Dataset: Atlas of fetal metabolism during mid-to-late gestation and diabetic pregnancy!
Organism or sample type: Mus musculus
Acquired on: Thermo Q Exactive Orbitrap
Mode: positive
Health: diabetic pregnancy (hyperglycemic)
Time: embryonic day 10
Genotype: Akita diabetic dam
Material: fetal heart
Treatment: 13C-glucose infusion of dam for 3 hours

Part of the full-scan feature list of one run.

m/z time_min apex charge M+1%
212.070 13.01 5.0e3 - -
145.109 13.07 2.0e4 - -
118.098 13.07 8.3e3 - -
336.916 13.19 5.1e3 - -
79.041 13.25 5.0e3 - -
171.173 13.31 4.8e3 - -
104.100 13.31 4.2e3 - -
212.059 13.37 2.5e4 - -
100.025 13.37 6.4e3 - -
243.000 13.43 1.1e4 - -
143.049 13.43 9.4e3 - -
183.102 13.43 4.6e3 - -
399.891 13.43 4.4e3 - -
363.925 13.55 4.6e3 - -
240.999 13.61 6.9e3 - -
379.900 13.61 4.7e3 - -
328.979 13.61 4.3e3 - -
400.888 13.67 1.3e4 - -
118.052 13.67 4.7e3 - -
227.201 13.67 3.7e3 - -
141.051 13.73 6.0e4 1 13
217.951 13.73 1.8e4 - -
198.944 13.73 5.2e3 - -
155.982 13.73 4.7e3 - -
224.076 13.73 4.1e3 - -
214.181 13.78 4.7e3 - -
104.043 13.78 4.0e3 - -
303.903 13.90 5.7e3 - -
257.933 13.96 2.2e5 - -
274.960 13.96 6.9e4 - -
262.889 13.96 6.2e4 - -
279.915 13.96 3.6e4 - -
284.871 13.96 3.0e4 - -
360.907 13.96 9.3e3 - -
300.845 13.96 7.3e3 - -
278.862 13.96 6.3e3 - -
344.929 13.96 6.0e3 - -
321.914 13.96 5.8e3 - -
469.022 13.96 5.7e3 - -
325.885 13.96 4.5e3 - -
259.938 13.96 4.2e3 - -
306.853 14.02 9.1e3 - -
320.928 14.02 7.5e3 - -
325.897 14.02 7.1e3 - -
150.077 14.02 3.8e3 - -
258.120 14.08 4.6e4 1 13
157.029 14.08 1.4e4 - -
366.911 14.08 5.7e3 - -
337.900 14.14 1.3e5 - -
354.926 14.14 9.5e4 - -
342.855 14.14 3.3e4 - -
359.881 14.14 3.2e4 - -
364.837 14.14 2.4e4 - -
400.896 14.14 1.2e4 - -
386.819 14.14 7.6e3 - -
416.873 14.14 6.2e3 - -
179.011 14.14 5.9e3 - -
195.066 14.14 4.4e3 - -
284.197 14.19 1.8e4 - -
156.991 14.19 7.3e3 - -
405.851 14.19 7.3e3 - -
212.070 14.19 5.5e3 - -
116.002 14.26 6.4e3 - -
331.945 14.26 3.7e3 - -
212.109 14.31 1.0e4 - -
313.001 14.31 8.1e3 - -
158.922 14.31 7.4e3 - -
202.144 14.31 5.1e3 - -
212.016 14.37 2.0e4 - -
197.009 14.37 1.7e4 - -
274.994 14.37 1.7e4 - -
233.968 14.37 8.5e3 - -
225.021 14.37 5.7e3 - -
171.173 14.37 5.5e3 - -
419.916 14.37 4.3e3 - -
251.979 14.44 1.4e4 - -
239.965 14.44 1.2e4 - -
212.137 14.44 1.1e4 - -
275.979 14.44 4.6e3 - -
223.981 14.44 4.6e3 - -
260.998 14.44 4.5e3 - -
291.069 14.49 1.6e4 - -
294.026 14.49 9.9e3 - -
370.983 14.49 9.4e3 - -
173.017 14.49 9.2e3 - -
257.968 14.49 5.6e3 - -
437.926 14.49 5.3e3 - -
453.904 14.49 5.0e3 - -
256.984 14.49 4.9e3 - -
219.930 14.49 4.9e3 - -
267.977 14.49 4.7e3 - -
212.986 14.49 4.7e3 - -
143.011 14.49 4.0e3 - -
257.154 14.55 3.2e4 - -
240.048 14.55 1.1e4 - -
277.958 14.55 7.0e3 - -
223.987 14.55 6.9e3 - -
432.888 14.55 4.8e3 - -
212.062 14.61 3.4e4 - -
198.001 14.61 2.6e4 - -
274.057 14.61 1.8e4 - -
375.938 14.61 1.5e4 - -
290.035 14.61 1.2e4 - -
373.946 14.61 8.9e3 - -
280.984 14.61 7.3e3 - -
452.882 14.61 7.2e3 - -
269.005 14.61 7.0e3 - -
79.041 14.61 6.1e3 - -
403.938 14.61 5.9e3 - -
311.945 14.61 5.6e3 - -
284.989 14.61 5.5e3 - -
118.073 14.61 5.1e3 - -
203.994 14.61 4.8e3 - -
79.014 14.61 4.8e3 - -
197.017 14.67 3.9e4 - -
212.177 14.67 3.7e4 - -
212.060 14.67 2.5e4 - -
346.982 14.67 1.8e4 - -
174.001 14.67 1.2e4 - -
259.963 14.67 4.8e3 - -
199.980 14.67 3.9e3 - -
434.893 14.73 2.0e4 - -
417.866 14.73 7.5e3 - -
439.849 14.73 6.8e3 - -
497.889 14.73 6.2e3 - -
153.958 14.73 5.3e3 - -
177.086 14.73 4.2e3 - -
237.002 14.73 4.2e3 - -
158.166 14.79 6.4e4 1 9
122.007 14.79 5.4e4 1 13
250.995 14.79 2.0e4 - -
351.938 14.79 1.9e4 - -
216.048 14.79 1.1e4 - -
195.975 14.79 9.5e3 - -
247.983 14.79 7.3e3 - -
454.870 14.79 5.0e3 - -
171.150 14.85 2.4e5 - -
116.082 14.85 5.3e4 - -
193.095 14.85 3.0e4 - -
209.069 14.85 2.0e4 - -
163.033 14.85 2.0e4 - -
96.958 14.85 1.9e4 - -
223.955 14.85 1.5e4 - -
378.901 14.85 1.1e4 - -
136.947 14.85 8.7e3 - -
219.990 14.85 5.5e3 - -
325.961 14.85 5.0e3 - -
142.939 14.85 4.5e3 - -
305.936 14.85 4.3e3 - -
215.158 14.85 4.0e3 - -
185.154 14.85 3.8e3 - -
137.984 14.90 5.1e4 - -
242.908 14.90 4.5e3 - -
297.961 14.96 2.2e4 - -
274.944 14.96 1.3e4 - -
120.024 14.96 1.0e4 - -
261.947 14.96 1.0e4 - -
239.933 14.96 9.3e3 - -
304.937 14.96 9.0e3 - -
220.920 14.96 8.3e3 - -
300.923 14.96 7.6e3 - -
354.036 14.96 4.8e3 - -
218.937 14.96 4.2e3 - -
171.089 14.96 4.1e3 - -
113.060 14.96 3.8e3 - -
273.960 15.03 3.3e4 - -
212.139 15.03 9.0e3 - -
215.974 15.03 8.0e3 - -
215.077 15.03 7.4e3 - -
337.941 15.03 4.2e3 - -
437.900 15.03 4.0e3 - -
418.894 15.08 1.6e4 1 28
438.841 15.08 5.8e3 - -
316.992 15.08 5.4e3 - -
272.033 15.08 4.1e3 - -
219.983 15.14 2.7e4 - -
374.904 15.14 1.7e4 - -
178.903 15.14 9.6e3 - -
356.006 15.14 8.2e3 - -
212.071 15.14 5.7e3 - -
258.929 15.14 4.0e3 - -
156.946 15.14 4.0e3 - -
143.040 15.20 9.3e4 - -
142.948 15.20 6.8e4 - -
212.129 15.20 2.9e4 - -
195.983 15.20 2.1e4 - -
266.915 15.20 1.0e4 - -
199.997 15.20 1.0e4 - -
238.899 15.20 7.8e3 - -
340.029 15.20 6.3e3 - -
180.940 15.20 5.8e3 - -
200.894 15.20 5.6e3 - -
79.030 15.20 5.4e3 - -
458.887 15.20 5.0e3 - -
164.921 15.20 4.9e3 - -
118.101 15.20 4.8e3 - -
138.067 15.20 4.2e3 - -
75.101 15.20 4.1e3 - -
203.956 15.26 5.2e4 - -
119.040 15.26 4.3e4 - -
